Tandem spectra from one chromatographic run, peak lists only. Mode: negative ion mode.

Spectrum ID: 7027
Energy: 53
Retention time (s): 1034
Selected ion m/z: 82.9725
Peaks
52.516[95%];
53.420[97%];
58.874[94%];
61.442[96%];
66.438[98%];
78.992[100%]
//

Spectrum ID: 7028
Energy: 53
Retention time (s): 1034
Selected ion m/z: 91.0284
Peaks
52.190[82%];
68.274[100%]
//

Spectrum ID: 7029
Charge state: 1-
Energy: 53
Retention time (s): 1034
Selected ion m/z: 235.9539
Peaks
61.988[100%];
67.096[4%];
101.887[5%];
195.152[7%];
217.111[5%]
//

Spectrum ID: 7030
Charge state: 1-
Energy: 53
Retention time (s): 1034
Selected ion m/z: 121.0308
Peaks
69.976[27%];
91.993[29%];
108.024[26%];
121.031[100%]
//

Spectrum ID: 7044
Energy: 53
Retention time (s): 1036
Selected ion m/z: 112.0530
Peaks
73.280[2%];
112.053[100%]
//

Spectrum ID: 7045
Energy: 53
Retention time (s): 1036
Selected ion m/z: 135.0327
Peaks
65.015[52%];
65.881[5%];
66.010[16%];
78.046[5%];
89.025[20%];
91.993[10%];
92.026[100%];
116.124[5%];
135.033[52%]
//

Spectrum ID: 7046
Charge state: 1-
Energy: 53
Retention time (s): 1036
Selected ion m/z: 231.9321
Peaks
60.990[32%];
61.989[47%];
99.927[100%];
180.944[39%]
//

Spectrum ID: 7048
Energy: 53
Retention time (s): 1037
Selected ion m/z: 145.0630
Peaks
51.387[46%];
67.676[53%];
85.723[58%];
126.808[57%];
145.063[100%]
//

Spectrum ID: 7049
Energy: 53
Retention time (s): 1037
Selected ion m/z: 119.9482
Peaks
53.968[10%];
60.714[13%];
61.988[100%];
78.296[9%];
82.868[10%]
//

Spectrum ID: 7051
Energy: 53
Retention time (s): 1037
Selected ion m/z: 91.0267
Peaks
51.187[79%];
53.919[82%];
72.040[93%];
76.881[100%]
//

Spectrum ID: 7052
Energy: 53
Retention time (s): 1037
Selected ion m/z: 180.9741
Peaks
91.989[71%];
132.593[63%];
135.032[100%];
155.695[67%]
//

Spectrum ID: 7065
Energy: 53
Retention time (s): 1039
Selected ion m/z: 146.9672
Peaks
61.988[100%]
//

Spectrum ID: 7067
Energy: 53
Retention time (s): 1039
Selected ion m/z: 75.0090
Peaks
64.826[9%];
75.009[100%]
//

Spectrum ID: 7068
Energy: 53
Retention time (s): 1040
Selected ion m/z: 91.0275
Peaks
57.222[91%];
67.119[91%];
71.672[100%];
72.990[97%];
87.372[94%]
//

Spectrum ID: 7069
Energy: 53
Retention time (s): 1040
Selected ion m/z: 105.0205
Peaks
57.354[9%];
59.014[100%];
61.586[11%];
88.625[11%];
105.021[16%]
//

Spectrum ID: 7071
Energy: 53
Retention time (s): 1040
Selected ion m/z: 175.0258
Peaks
87.010[100%];
99.037[49%];
125.845[50%];
136.978[54%];
161.093[52%]
//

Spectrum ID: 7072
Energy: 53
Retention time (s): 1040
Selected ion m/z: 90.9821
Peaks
60.118[88%];
66.944[96%];
81.261[100%]
//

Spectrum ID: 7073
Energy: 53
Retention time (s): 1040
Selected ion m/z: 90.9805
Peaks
52.703[92%];
58.398[86%];
60.361[81%];
65.825[99%];
82.414[100%];
87.131[90%]
//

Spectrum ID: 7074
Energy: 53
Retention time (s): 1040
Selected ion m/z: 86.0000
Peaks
57.350[20%];
86.001[100%]
//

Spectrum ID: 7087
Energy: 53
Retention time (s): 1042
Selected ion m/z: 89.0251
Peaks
69.002[1%];
71.014[2%];
87.009[2%];
89.025[100%]
//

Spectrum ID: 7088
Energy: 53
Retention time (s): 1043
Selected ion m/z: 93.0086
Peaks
55.573[64%];
64.760[70%];
86.738[100%]
//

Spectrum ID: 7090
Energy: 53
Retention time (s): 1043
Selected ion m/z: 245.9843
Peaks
61.988[100%]
//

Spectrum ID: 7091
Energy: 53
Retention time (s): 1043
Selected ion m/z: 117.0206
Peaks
73.030[100%];
80.054[11%];
91.990[14%];
117.021[21%]
//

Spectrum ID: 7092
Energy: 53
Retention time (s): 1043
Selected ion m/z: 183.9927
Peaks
68.996[100%];
69.999[52%];
91.989[18%];
112.987[24%];
113.990[22%]
//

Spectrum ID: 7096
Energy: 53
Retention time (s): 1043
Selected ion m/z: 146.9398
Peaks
61.988[100%]
//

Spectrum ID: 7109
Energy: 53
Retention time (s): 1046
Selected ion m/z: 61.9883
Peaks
61.988[100%]
//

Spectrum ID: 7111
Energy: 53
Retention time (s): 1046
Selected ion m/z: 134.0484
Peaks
70.065[13%];
91.989[15%];
91.994[13%];
92.026[19%];
107.038[49%];
134.049[100%]
//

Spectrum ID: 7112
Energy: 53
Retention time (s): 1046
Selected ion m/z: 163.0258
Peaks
61.988[100%];
78.953[38%];
118.994[43%]
//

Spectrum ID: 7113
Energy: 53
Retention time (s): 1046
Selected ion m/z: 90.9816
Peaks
53.373[100%];
53.641[87%];
57.706[98%];
58.012[94%];
59.250[93%]
//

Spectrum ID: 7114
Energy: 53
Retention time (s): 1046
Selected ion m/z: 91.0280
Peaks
72.557[100%];
76.628[84%];
81.290[79%];
88.857[83%]
//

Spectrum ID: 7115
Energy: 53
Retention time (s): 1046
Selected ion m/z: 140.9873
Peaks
50.029[62%];
53.817[61%];
67.212[59%];
67.580[58%];
72.466[58%];
83.759[60%];
84.619[58%];
91.991[100%];
110.353[69%]
//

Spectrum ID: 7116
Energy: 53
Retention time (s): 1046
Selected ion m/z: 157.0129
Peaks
55.966[42%];
59.977[41%];
89.025[100%];
91.990[59%];
121.093[55%]
//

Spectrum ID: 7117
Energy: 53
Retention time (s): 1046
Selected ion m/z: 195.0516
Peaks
60.075[97%];
60.978[77%];
86.905[100%];
91.993[84%];
131.139[94%];
145.899[89%]
//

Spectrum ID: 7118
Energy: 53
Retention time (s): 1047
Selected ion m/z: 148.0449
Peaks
50.845[73%];
57.853[76%];
61.988[100%];
72.217[86%];
80.406[86%];
84.364[82%];
121.568[95%]
//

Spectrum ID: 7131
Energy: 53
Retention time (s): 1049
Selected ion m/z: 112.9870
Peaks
68.996[100%];
112.987[3%]
//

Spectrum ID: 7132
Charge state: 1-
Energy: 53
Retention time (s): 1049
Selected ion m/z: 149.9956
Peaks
52.699[100%]
//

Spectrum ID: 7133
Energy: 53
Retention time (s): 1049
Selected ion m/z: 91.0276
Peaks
53.440[100%]
//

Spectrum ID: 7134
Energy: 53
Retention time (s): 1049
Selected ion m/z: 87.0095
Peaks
56.767[64%];
80.657[72%];
82.684[78%];
87.009[100%]
//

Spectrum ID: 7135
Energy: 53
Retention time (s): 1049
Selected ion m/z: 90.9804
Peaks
65.501[99%];
78.997[89%];
89.305[100%]
//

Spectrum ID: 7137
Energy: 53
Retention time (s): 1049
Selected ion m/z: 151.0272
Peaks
52.623[79%];
57.983[83%];
64.944[75%];
66.808[75%];
98.139[100%]
//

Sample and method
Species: Mus musculus
MS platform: Thermo Q Exactive Orbitrap
Time: 4 h after injection
Treatment: vehicle (saline)
Material: duodenum intestinal content
Run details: chromatography: HILIC; Merck SeQuant ZIC-HILIC (150 x 2.1 mm, 5 µm); sample source: Intestinal content; treatment group: Vehicle
Title: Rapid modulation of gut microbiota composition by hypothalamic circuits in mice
